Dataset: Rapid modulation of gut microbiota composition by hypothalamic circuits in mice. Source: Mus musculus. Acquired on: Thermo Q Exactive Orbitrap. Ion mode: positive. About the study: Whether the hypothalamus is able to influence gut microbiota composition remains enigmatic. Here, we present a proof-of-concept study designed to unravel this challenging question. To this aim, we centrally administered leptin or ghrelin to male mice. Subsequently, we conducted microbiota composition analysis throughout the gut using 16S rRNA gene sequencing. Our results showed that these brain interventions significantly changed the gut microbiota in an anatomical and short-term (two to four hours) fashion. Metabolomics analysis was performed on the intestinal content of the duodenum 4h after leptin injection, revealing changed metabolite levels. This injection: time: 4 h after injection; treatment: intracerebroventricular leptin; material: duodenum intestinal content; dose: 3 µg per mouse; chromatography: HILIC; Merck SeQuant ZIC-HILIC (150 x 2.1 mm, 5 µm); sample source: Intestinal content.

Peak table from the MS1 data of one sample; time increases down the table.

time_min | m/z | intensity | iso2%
10.33 | 387.260 | 6.0e5 | -
10.33 | 373.208 | 5.8e5 | -
10.33 | 260.160 | 5.8e5 | -
10.33 | 515.282 | 4.9e5 | -
10.33 | 555.313 | 2.3e5 | -
10.33 | 454.302 | 2.1e5 | -
10.33 | 391.218 | 1.8e5 | -
10.38 | 392.148 | 6.2e5 | -
10.38 | 128.070 | 5.5e5 | -
10.43 | 132.106 | 1.6e6 | -
10.43 | 186.149 | 6.4e5 | -
10.43 | 446.224 | 6.4e5 | -
10.43 | 106.086 | 6.3e5 | -
10.43 | 132.093 | 5.3e5 | -
10.43 | 196.097 | 5.2e5 | -
10.43 | 458.297 | 4.7e5 | -
10.43 | 87.100 | 4.7e5 | -
10.43 | 77.091 | 4.1e5 | -
10.43 | 405.234 | 3.3e5 | -
10.43 | 400.219 | 2.3e5 | -
10.43 | 129.102 | 1.9e5 | -
10.43 | 274.022 | 1.9e5 | -
10.48 | 290.171 | 2.0e6 | -
10.48 | 137.046 | 2.0e6 | -
10.48 | 64.016 | 1.9e6 | -
10.48 | 357.249 | 1.4e6 | -
10.48 | 158.117 | 1.2e6 | -
10.48 | 178.086 | 1.1e6 | -
10.48 | 172.133 | 1.1e6 | -
10.48 | 105.042 | 1.0e6 | -
10.48 | 152.054 | 9.9e5 | -
10.48 | 187.108 | 8.8e5 | -
10.48 | 206.117 | 8.0e5 | -
10.48 | 79.029 | 7.9e5 | -
10.48 | 138.116 | 7.3e5 | -
10.48 | 200.164 | 6.4e5 | -
10.48 | 116.107 | 6.0e5 | -
10.48 | 234.149 | 5.5e5 | -
10.48 | 142.086 | 4.5e5 | -
10.48 | 190.089 | 4.4e5 | -
10.48 | 123.097 | 4.2e5 | -
10.48 | 428.287 | 3.6e5 | -
10.48 | 159.113 | 2.9e5 | -
10.48 | 402.235 | 2.7e5 | -
10.48 | 154.086 | 2.5e5 | -
10.48 | 184.133 | 2.5e5 | -
10.48 | 220.133 | 2.2e5 | -
10.48 | 182.030 | 2.2e5 | -
10.48 | 531.277 | 2.1e5 | -
10.48 | 173.129 | 2.1e5 | -
10.48 | 136.043 | 2.0e5 | -
10.48 | 616.329 | 1.9e5 | -
10.48 | 142.123 | 1.9e5 | -
10.48 | 127.087 | 1.9e5 | -
10.48 | 125.071 | 1.6e5 | -
10.48 | 226.118 | 1.6e5 | -
10.48 | 113.071 | 1.6e5 | -
10.48 | 155.069 | 1.5e5 | -
10.48 | 82.053 | 1.4e5 | -
10.48 | 210.112 | 1.4e5 | -
10.48 | 119.016 | 1.3e5 | -
10.48 | 441.191 | 1.3e5 | -
10.48 | 344.227 | 1.1e5 | -
10.48 | 115.063 | 1.1e5 | -
10.48 | 69.045 | 1.1e5 | -
10.54 | 162.056 | 1.8e6 | -
10.54 | 74.096 | 1.7e6 | -
10.54 | 132.098 | 1.7e6 | -
10.54 | 219.080 | 1.6e6 | -
10.54 | 133.032 | 1.6e6 | -
10.54 | 146.081 | 1.3e6 | -
10.54 | 84.081 | 1.2e6 | -
10.54 | 133.099 | 9.6e5 | -
10.54 | 67.042 | 9.2e5 | -
10.54 | 118.083 | 8.6e5 | -
10.54 | 276.155 | 8.0e5 | -
10.54 | 108.068 | 7.3e5 | -
10.54 | 318.165 | 6.6e5 | -
10.54 | 432.245 | 5.8e5 | -
10.54 | 423.234 | 5.7e5 | -
10.54 | 132.060 | 5.1e5 | -
10.54 | 317.181 | 5.1e5 | -
10.54 | 156.102 | 5.0e5 | -
10.54 | 92.110 | 4.5e5 | -
10.54 | 213.123 | 4.2e5 | -
10.54 | 88.112 | 4.0e5 | -
10.54 | 184.094 | 3.2e5 | -
10.54 | 66.034 | 3.1e5 | -
10.54 | 204.134 | 3.1e5 | -
10.54 | 162.147 | 2.8e5 | -
10.54 | 85.028 | 2.8e5 | -
10.54 | 129.105 | 2.8e5 | -
10.54 | 172.097 | 2.3e5 | -
10.54 | 104.053 | 2.2e5 | -
10.54 | 389.203 | 2.2e5 | -
10.54 | 151.058 | 2.0e5 | -
10.54 | 348.176 | 1.9e5 | -
10.54 | 110.060 | 1.5e5 | -
10.54 | 93.045 | 1.3e5 | -
10.54 | 116.096 | 1.1e5 | -
10.54 | 117.102 | 1.1e5 | -
10.54 | 73.088 | 8.5e4 | -
10.54 | 92.003 | 8.5e4 | -
10.59 | 219.134 | 1.6e6 | -
10.59 | 260.160 | 1.3e6 | -
10.59 | 103.039 | 1.2e6 | -
10.59 | 83.063 | 5.3e5 | -
10.59 | 132.111 | 3.7e5 | -
10.59 | 144.065 | 3.6e5 | -
10.59 | 279.100 | 3.5e5 | -
10.59 | 408.310 | 2.5e5 | -
10.59 | 607.308 | 2.5e5 | -
10.59 | 96.044 | 2.2e5 | -
10.59 | 149.060 | 1.9e5 | -
10.59 | 112.076 | 1.7e5 | -
10.59 | 130.050 | 1.6e5 | -
10.59 | 105.070 | 1.2e5 | -
10.59 | 110.054 | 8.3e4 | -
10.59 | 68.050 | 7.9e4 | -
10.64 | 162.122 | 1.8e6 | -
10.64 | 303.166 | 1.6e6 | -
10.64 | 246.145 | 1.1e6 | -
10.64 | 232.129 | 9.8e5 | -
10.64 | 211.144 | 3.7e5 | -
10.64 | 106.052 | 1.6e5 | -
10.64 | 521.512 | 1.5e5 | -
10.64 | 120.077 | 9.3e4 | -
10.70 | 162.059 | 1.5e6 | -
10.70 | 162.169 | 1.4e6 | -
10.70 | 284.029 | 7.2e5 | -
10.70 | 162.092 | 4.6e5 | -
10.70 | 140.995 | 3.5e5 | -
10.70 | 139.915 | 2.0e5 | -
10.70 | 100.112 | 1.5e5 | -
10.75 | 63.064 | 1.6e6 | -
10.75 | 79.971 | 7.2e5 | -
10.75 | 205.118 | 7.1e5 | -
10.75 | 117.067 | 5.1e5 | -
10.75 | 121.016 | 4.3e5 | -
10.75 | 156.042 | 4.1e5 | -
10.75 | 112.896 | 3.5e5 | -
10.75 | 294.843 | 3.3e5 | -
10.75 | 103.087 | 3.2e5 | -
10.75 | 79.994 | 3.0e5 | -
10.75 | 241.998 | 2.7e5 | -
10.75 | 79.993 | 2.5e5 | -
10.75 | 176.128 | 2.2e5 | -
10.75 | 208.014 | 2.2e5 | -
10.75 | 628.690 | 2.0e5 | -
10.75 | 80.000 | 1.5e5 | -
10.75 | 106.951 | 1.5e5 | -
10.80 | 79.992 | 1.8e6 | -
10.80 | 458.770 | 1.7e6 | -
10.80 | 376.806 | 9.9e5 | -
10.80 | 80.987 | 9.8e5 | -
10.80 | 460.768 | 7.7e5 | -
10.80 | 542.731 | 7.5e5 | -
10.80 | 544.729 | 4.7e5 | -
10.80 | 626.692 | 3.8e5 | -
10.80 | 319.140 | 3.4e5 | -
10.80 | 126.921 | 3.1e5 | -
10.80 | 210.882 | 3.0e5 | -
10.80 | 136.940 | 3.0e5 | -
10.80 | 117.068 | 2.2e5 | -
10.80 | 138.049 | 2.2e5 | -
10.80 | 710.653 | 2.1e5 | -
10.80 | 209.092 | 9.8e4 | -
10.85 | 146.081 | 1.2e6 | -
10.91 | 132.066 | 7.8e5 | -
10.91 | 111.044 | 2.7e5 | -
10.91 | 79.998 | 1.3e5 | -
10.96 | 157.097 | 8.3e5 | -
10.96 | 150.076 | 5.9e5 | -
10.96 | 152.022 | 4.3e5 | -
10.96 | 177.102 | 4.2e5 | -
10.96 | 185.960 | 3.6e5 | -
10.96 | 87.044 | 3.2e5 | -
10.96 | 284.160 | 2.8e5 | -
10.96 | 180.087 | 2.6e5 | -
10.96 | 160.076 | 2.4e5 | -
10.96 | 106.069 | 1.3e5 | -
10.96 | 141.102 | 1.3e5 | -
10.96 | 233.079 | 1.1e5 | -
10.96 | 97.076 | 7.7e4 | -
10.96 | 135.091 | 7.3e4 | -
11.02 | 310.176 | 1.9e6 | -
11.02 | 141.066 | 1.4e6 | -
11.02 | 148.004 | 9.0e5 | -
11.02 | 121.064 | 7.0e5 | -
11.02 | 198.087 | 6.2e5 | -
11.02 | 132.098 | 5.6e5 | -
11.02 | 413.203 | 3.9e5 | -
11.02 | 86.060 | 3.6e5 | -
11.02 | 146.165 | 3.0e5 | -
11.02 | 129.104 | 2.7e5 | -
11.02 | 131.118 | 1.8e5 | -
11.02 | 98.060 | 1.7e5 | -
11.02 | 448.240 | 1.4e5 | -
11.02 | 389.202 | 1.2e5 | -
11.02 | 372.310 | 9.2e4 | -
11.02 | 69.045 | 9.1e4 | -
11.02 | 140.082 | 8.5e4 | -
11.07 | 162.076 | 1.3e6 | -
11.07 | 148.097 | 1.2e6 | -
11.07 | 203.139 | 7.0e5 | -
11.07 | 432.245 | 6.8e5 | -
11.07 | 103.054 | 2.1e5 | -
11.07 | 423.188 | 1.6e5 | -
11.07 | 194.117 | 1.5e5 | -
11.07 | 377.203 | 1.4e5 | -
11.07 | 161.107 | 1.2e5 | -
11.07 | 151.058 | 1.1e5 | -
11.07 | 106.053 | 1.0e5 | -
11.07 | 180.102 | 1.0e5 | -
11.07 | 156.138 | 8.8e4 | -
11.07 | 204.123 | 8.7e4 | -
11.07 | 152.082 | 8.5e4 | -
11.12 | 333.176 | 9.1e5 | -
11.12 | 347.192 | 7.0e5 | -
11.12 | 215.139 | 5.8e5 | -
11.12 | 245.186 | 5.1e5 | -
11.12 | 258.145 | 4.9e5 | -
11.12 | 520.508 | 3.7e5 | -
11.12 | 117.066 | 3.7e5 | -
11.12 | 560.303 | 3.7e5 | -
11.12 | 385.148 | 3.7e5 | -
11.12 | 758.569 | 3.2e5 | -
11.12 | 276.155 | 3.2e5 | -
11.12 | 204.134 | 2.7e5 | -
11.12 | 786.600 | 2.5e5 | -
11.12 | 688.156 | 2.3e5 | -
11.12 | 374.203 | 2.0e5 | -
11.12 | 188.103 | 1.8e5 | -
11.12 | 288.155 | 1.6e5 | -
11.12 | 368.229 | 1.3e5 | -
11.12 | 502.498 | 1.3e5 | -
11.18 | 90.060 | 1.2e6 | -
11.18 | 90.065 | 7.6e5 | -
11.18 | 322.106 | 7.0e5 | -
11.18 | 314.171 | 6.6e5 | -
11.18 | 388.219 | 4.9e5 | -
11.18 | 90.046 | 4.9e5 | -
11.18 | 342.166 | 4.5e5 | -
11.18 | 334.160 | 4.4e5 | -
11.18 | 121.065 | 4.3e5 | -
11.18 | 353.324 | 2.8e5 | -
11.18 | 107.065 | 2.8e5 | -
11.18 | 418.229 | 2.1e5 | -
11.18 | 254.150 | 1.4e5 | -
11.18 | 78.067 | 9.9e4 | -
11.23 | 124.100 | 1.2e6 | -
11.23 | 304.150 | 7.2e5 | -
11.23 | 111.092 | 5.7e5 | -
11.23 | 125.071 | 2.8e5 | -
11.23 | 124.073 | 2.8e5 | -
11.23 | 114.055 | 2.5e5 | -
11.23 | 192.102 | 2.2e5 | -
11.23 | 143.082 | 2.1e5 | -
11.23 | 183.084 | 2.0e5 | -
11.23 | 357.355 | 1.4e5 | -
11.23 | 195.088 | 1.1e5 | -
11.23 | 84.066 | 9.6e4 | -
11.28 | 115.050 | 3.1e5 | -
11.28 | 303.166 | 3.1e5 | -
11.28 | 172.031 | 2.9e5 | -
11.33 | 247.057 | 2.0e6 | -
11.33 | 160.097 | 4.9e5 | -
11.33 | 245.135 | 3.3e5 | -
11.33 | 317.181 | 2.2e5 | -
11.33 | 130.109 | 1.4e5 | -
11.33 | 471.255 | 1.4e5 | -
11.38 | 115.070 | 1.6e6 | -
11.38 | 205.118 | 1.3e6 | -
11.38 | 363.187 | 7.9e5 | -
11.38 | 407.228 | 6.8e5 | -
11.38 | 94.053 | 6.2e5 | -
11.38 | 188.128 | 6.2e5 | -
11.38 | 232.129 | 5.6e5 | -
11.38 | 182.985 | 4.8e5 | -
11.38 | 435.208 | 4.6e5 | -
11.38 | 121.065 | 3.8e5 | -
11.38 | 148.043 | 2.5e5 | -
11.38 | 171.149 | 1.8e5 | -
11.38 | 306.279 | 1.2e5 | -
11.44 | 76.039 | 6.9e5 | -
11.44 | 92.016 | 6.6e5 | -
11.44 | 134.106 | 1.6e5 | -
11.44 | 118.065 | 8.7e4 | -
11.44 | 123.100 | 6.1e4 | -
11.49 | 191.103 | 6.7e5 | -
11.49 | 84.044 | 6.4e5 | -
11.49 | 194.102 | 3.6e5 | -
11.49 | 83.040 | 1.9e5 | -
11.49 | 442.229 | 1.7e5 | -
11.49 | 262.140 | 1.7e5 | -
11.55 | 122.071 | 1.3e6 | -
11.55 | 83.058 | 4.5e5 | -
11.55 | 144.048 | 4.3e5 | -
11.55 | 269.113 | 3.5e5 | -
11.55 | 156.964 | 2.3e5 | -
11.55 | 140.068 | 1.3e5 | -
11.55 | 132.143 | 8.2e4 | -
11.60 | 199.991 | 1.5e6 | -
11.60 | 510.012 | 1.4e6 | -
11.60 | 106.039 | 1.2e6 | -
11.60 | 133.007 | 1.1e6 | -
11.60 | 91.980 | 1.1e6 | -
11.60 | 65.013 | 9.2e5 | -
11.60 | 577.999 | 9.1e5 | -
11.60 | 226.942 | 6.1e5 | -
11.60 | 158.971 | 5.1e5 | -
11.60 | 645.986 | 4.9e5 | -
11.60 | 92.981 | 4.0e5 | -
11.60 | 146.019 | 3.2e5 | -
11.60 | 202.006 | 2.9e5 | -
11.60 | 90.953 | 2.9e5 | -
11.60 | 176.066 | 2.7e5 | -
11.60 | 269.993 | 2.6e5 | -
11.60 | 158.910 | 2.2e5 | -
11.60 | 135.003 | 2.2e5 | -
11.60 | 132.008 | 2.0e5 | -
11.60 | 337.981 | 1.6e5 | -
11.60 | 107.049 | 1.5e5 | -
11.60 | 210.050 | 1.4e5 | -
11.60 | 216.923 | 1.3e5 | -
11.60 | 242.925 | 1.2e5 | -
11.60 | 272.023 | 1.1e5 | -
11.60 | 114.098 | 1.0e5 | -
11.60 | 243.942 | 9.5e4 | -
11.60 | 160.034 | 9.4e4 | -
11.60 | 174.938 | 7.6e4 | -
11.65 | 702.863 | 2.0e6 | -
11.65 | 240.967 | 1.7e6 | -
11.65 | 770.851 | 1.7e6 | -
11.65 | 308.954 | 1.3e6 | -
11.65 | 376.942 | 1.1e6 | -
11.65 | 838.838 | 9.6e5 | -
11.65 | 104.992 | 9.6e5 | -
11.65 | 64.014 | 9.6e5 | -
11.65 | 444.929 | 7.6e5 | -
11.65 | 90.974 | 6.2e5 | -
11.65 | 512.917 | 5.8e5 | -
11.65 | 580.904 | 5.0e5 | -
11.65 | 90.980 | 4.6e5 | -
11.65 | 348.070 | 4.2e5 | -
11.65 | 105.071 | 3.7e5 | -
11.65 | 90.974 | 3.2e5 | -
11.65 | 370.052 | 3.1e5 | -
11.65 | 114.062 | 3.1e5 | -
11.65 | 392.034 | 2.9e5 | -
11.65 | 648.892 | 2.7e5 | -
11.65 | 82.026 | 2.7e5 | -
11.65 | 716.879 | 2.3e5 | -
11.65 | 204.036 | 1.9e5 | -
11.65 | 460.022 | 1.6e5 | -
11.65 | 187.059 | 1.3e5 | -
11.65 | 162.050 | 1.3e5 | -
11.65 | 92.002 | 1.2e5 | -
11.65 | 122.058 | 8.6e4 | -
11.71 | 64.018 | 9.3e5 | -
11.71 | 64.018 | 7.7e5 | -
11.71 | 105.047 | 7.2e5 | -
11.71 | 64.030 | 5.3e5 | -
11.71 | 64.019 | 3.0e5 | -
11.71 | 64.019 | 3.0e5 | -
11.71 | 91.000 | 2.1e5 | -
11.71 | 377.324 | 7.8e4 | -
11.76 | 62.060 | 1.6e6 | -
11.76 | 74.060 | 1.1e6 | -
11.76 | 230.096 | 9.4e5 | -
11.76 | 64.003 | 3.2e5 | -
11.76 | 175.954 | 1.1e5 | -
11.76 | 172.133 | 9.7e4 | -
11.81 | 169.058 | 6.0e5 | -
11.81 | 115.063 | 4.9e5 | -
11.81 | 117.065 | 2.6e5 | -
11.81 | 325.043 | 1.7e5 | -
11.81 | 300.289 | 7.9e4 | -
11.81 | 147.084 | 5.9e4 | -
11.87 | 435.271 | 2.1e5 | -
11.87 | 107.967 | 1.4e5 | -
11.87 | 357.224 | 1.4e5 | -
11.87 | 171.076 | 1.3e5 | -
11.92 | 117.066 | 2.1e6 | -
11.92 | 79.043 | 1.7e6 | -
11.92 | 78.044 | 3.5e5 | -
11.92 | 77.036 | 3.1e5 | -
11.92 | 146.165 | 1.9e5 | -
11.92 | 135.092 | 7.5e4 | -
11.97 | 191.103 | 1.1e6 | -
11.97 | 374.203 | 7.3e5 | -
11.97 | 170.092 | 5.7e5 | -
11.97 | 396.185 | 2.7e5 | -
11.97 | 90.052 | 1.6e5 | -
11.97 | 173.078 | 1.4e5 | -
11.97 | 166.094 | 1.2e5 | -
11.97 | 333.176 | 1.1e5 | -
11.97 | 116.075 | 6.6e4 | -
12.03 | 79.990 | 1.5e6 | -
12.03 | 123.055 | 1.4e6 | -
